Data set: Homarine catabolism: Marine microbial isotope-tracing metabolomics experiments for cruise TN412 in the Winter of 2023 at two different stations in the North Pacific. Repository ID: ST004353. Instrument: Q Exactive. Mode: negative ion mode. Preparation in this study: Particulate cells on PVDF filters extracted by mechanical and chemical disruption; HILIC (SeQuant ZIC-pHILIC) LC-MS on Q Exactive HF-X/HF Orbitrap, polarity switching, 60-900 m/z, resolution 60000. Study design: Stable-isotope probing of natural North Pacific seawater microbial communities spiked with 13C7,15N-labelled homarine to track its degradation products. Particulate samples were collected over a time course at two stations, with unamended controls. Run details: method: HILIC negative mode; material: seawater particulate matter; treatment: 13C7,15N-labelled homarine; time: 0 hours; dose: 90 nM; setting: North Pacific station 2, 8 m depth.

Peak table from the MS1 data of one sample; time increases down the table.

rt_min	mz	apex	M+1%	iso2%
20.98	131.060	5.4e4	-	-
20.98	188.094	5.3e4	-	-
21.04	61.036	7.8e4	-	-
21.04	124.039	5.2e4	-	-
21.04	96.027	4.4e4	-	-
21.06	135.944	4.1e5	-	-
21.06	135.030	1.3e5	-	-
21.06	135.038	5.4e4	-	-
21.06	240.089	4.6e4	-	-
21.10	135.944	4.5e5	-	-
21.10	187.930	5.8e4	-	-
21.12	103.029	5.1e4	-	-
21.13	210.078	9.1e4	-	-
21.13	83.032	4.7e4	-	-
21.13	187.073	4.5e4	-	-
21.15	118.040	5.1e5	-	-
21.15	107.037	1.0e5	-	-
21.15	108.044	7.9e4	-	-
21.15	155.035	6.7e4	-	-
21.15	138.019	6.1e4	-	-
21.15	170.046	5.8e4	-	-
21.15	220.084	5.2e4	-	-
21.15	206.068	4.5e4	-	-
21.16	101.034	7.6e4	-	-
21.16	219.088	6.2e4	-	-
21.18	117.091	4.4e4	-	-
21.19	124.014	4.7e4	-	-
21.21	176.046	8.9e4	-	-
21.21	243.100	7.3e4	-	-
21.21	151.070	5.3e4	-	-
21.21	123.067	4.9e4	-	-
21.22	61.017	1.9e5	-	-
21.27	172.976	1.1e5	-	-
21.27	71.013	6.3e4	-	-
21.29	61.017	3.9e5	-	-
21.29	143.035	8.7e4	-	-
21.29	85.003	7.8e4	-	-
21.29	61.027	7.5e4	-	-
21.29	100.003	7.5e4	-	-
21.29	215.009	5.1e4	-	-
21.29	229.084	4.9e4	-	-
21.29	102.055	4.6e4	-	-
21.29	103.039	4.4e4	-	-
21.29	139.062	4.4e4	-	-
21.30	123.055	5.3e5	-	-
21.30	124.051	5.3e5	-	-
21.30	93.008	5.1e5	-	-
21.30	98.024	5.1e5	-	-
21.30	150.066	4.8e5	-	-
21.30	157.051	4.5e5	-	-
21.30	159.067	4.5e5	-	-
21.30	125.035	4.4e5	-	-
21.30	111.055	4.3e5	-	-
21.30	171.067	3.9e5	-	-
21.30	97.040	3.9e5	-	-
21.30	147.067	3.6e5	-	-
21.30	149.046	3.6e5	-	-
21.30	99.019	3.6e5	-	-
21.30	138.066	3.2e5	-	-
21.30	67.029	3.1e5	-	-
21.30	137.035	2.9e5	-	-
21.30	119.024	2.8e5	-	-
21.30	113.035	2.8e5	-	-
21.30	177.078	2.8e5	-	-
21.30	189.078	2.8e5	-	-
21.30	161.046	2.7e5	-	-
21.30	133.040	2.4e5	-	-
21.30	152.046	2.4e5	-	-
21.30	146.035	2.4e5	-	-
21.30	164.046	2.2e5	-	-
21.30	140.046	2.1e5	-	-
21.30	138.030	2.1e5	-	-
21.30	166.061	2.0e5	-	-
21.30	173.046	2.0e5	-	-
21.30	108.056	1.9e5	-	-
21.30	96.008	1.9e5	-	-
21.30	84.019	1.9e5	-	-
21.30	98.035	1.9e5	-	-
21.30	173.083	1.8e5	-	-
21.30	94.004	1.8e5	-	-
21.30	150.030	1.8e5	-	-
21.30	127.050	1.7e5	-	-
21.30	135.055	1.7e5	-	-
21.30	123.019	1.7e5	-	-
21.30	134.071	1.7e5	-	-
21.30	216.089	1.7e5	-	-
21.30	179.057	1.6e5	-	-
21.30	79.029	1.6e5	-	-
21.30	174.067	1.5e5	-	-
21.30	110.024	1.5e5	-	-
21.30	117.020	1.4e5	-	-
21.30	184.062	1.4e5	-	-
21.30	193.073	1.3e5	-	-
21.30	165.077	1.2e5	-	-
21.30	112.039	1.2e5	-	-
21.30	191.093	1.1e5	-	-
21.30	162.078	1.1e5	-	-
21.30	205.073	1.0e5	-	-
21.30	85.039	9.8e4	-	-
21.30	204.089	9.6e4	-	-
21.30	126.030	9.5e4	-	-
21.30	158.035	9.3e4	-	-
21.30	95.060	9.3e4	-	-
21.30	149.035	8.6e4	-	-
21.30	129.030	8.4e4	-	-
21.30	116.034	8.2e4	-	-
21.30	141.030	8.1e4	-	-
21.30	115.014	7.6e4	-	-
21.30	226.073	7.5e4	-	-
21.30	185.046	7.2e4	-	-
21.30	182.056	7.0e4	-	-
21.30	232.084	6.9e4	-	-
21.30	146.046	6.5e4	-	-
21.30	168.041	6.4e4	-	-
21.30	141.066	6.3e4	-	-
21.30	118.004	6.2e4	-	-
21.30	99.055	6.1e4	-	-
21.30	156.040	6.0e4	-	-
21.30	127.014	5.8e4	-	-
21.30	164.057	5.7e4	-	-
21.30	153.030	5.7e4	-	-
21.30	64.018	4.9e4	-	-
21.30	96.019	4.8e4	-	-
21.30	181.072	4.8e4	-	-
21.32	146.071	2.1e5	-	-
21.32	120.019	1.9e5	-	-
21.32	200.094	9.6e4	-	-
21.32	183.067	9.3e4	-	-
21.32	199.062	8.5e4	-	-
21.32	217.073	7.3e4	-	-
21.32	230.105	6.1e4	-	-
21.32	180.041	4.9e4	-	-
21.33	76.990	4.1e5	-	-
21.33	119.060	1.2e5	-	-
21.33	166.952	5.3e4	-	-
21.33	220.084	5.2e4	-	-
21.33	125.071	4.8e4	-	-
21.33	218.105	4.5e4	-	-
21.33	146.024	4.5e4	-	-
21.38	241.923	4.7e4	-	-
21.39	117.019	7.9e4	-	-
21.39	69.016	5.7e4	-	-
21.41	80.964	4.2e5	-	-
21.43	263.912	5.0e4	-	-
21.44	61.036	8.5e4	-	-
21.44	187.930	5.9e4	-	-
21.46	153.066	5.3e4	-	-
21.46	211.073	4.8e4	-	-
21.46	199.073	4.4e4	-	-
21.47	76.987	5.0e5	-	-
21.49	61.008	5.3e4	-	-
21.49	214.933	4.8e4	-	-
21.50	61.001	3.8e5	-	-
21.50	213.074	1.3e5	-	-
21.50	121.028	1.1e5	-	-
21.50	217.073	4.8e4	-	-
21.50	212.132	4.4e4	-	-
21.52	89.013	1.7e5	-	-
21.52	117.091	5.2e4	-	-
21.58	137.054	6.3e4	-	-
21.58	164.939	4.7e4	-	-
21.60	117.020	8.5e4	-	-
21.60	93.019	5.3e4	-	-
21.61	198.956	5.0e4	-	-
21.63	76.987	5.1e5	-	-
21.63	61.017	1.6e5	-	-
21.63	112.051	4.8e4	-	-
21.66	61.017	3.7e5	-	-
21.66	191.975	1.3e5	-	-
21.66	188.954	4.4e4	-	-
21.67	168.041	5.6e4	-	-
21.69	61.001	2.0e5	-	-
21.72	84.008	1.0e5	-	-
21.72	66.017	4.5e4	-	-
21.75	116.024	2.7e5	-	-
21.75	89.013	2.0e5	-	-
21.75	146.035	1.6e5	-	-
21.75	172.051	7.7e4	-	-
21.75	97.003	6.6e4	-	-
21.75	178.073	5.7e4	-	-
21.75	116.034	4.9e4	-	-
21.75	153.030	4.8e4	-	-
21.75	164.057	4.6e4	-	-
21.80	61.001	3.8e5	-	-
21.91	174.078	5.4e4	-	-
21.91	151.062	4.6e4	-	-
21.94	132.056	5.4e5	-	-
21.94	179.941	5.8e4	-	-
21.94	165.041	4.6e4	-	-
21.94	200.094	4.4e4	-	-
21.97	262.912	5.0e4	-	-
22.00	261.913	5.5e4	-	-
22.02	61.002	9.8e4	-	-
22.05	135.944	4.3e5	-	-
22.05	262.902	5.2e4	-	-
22.06	140.965	1.3e5	-	-
22.09	211.912	4.8e4	-	-
22.11	198.956	4.7e4	-	-
22.12	76.969	7.5e4	-	-
22.16	146.024	4.7e4	-	-
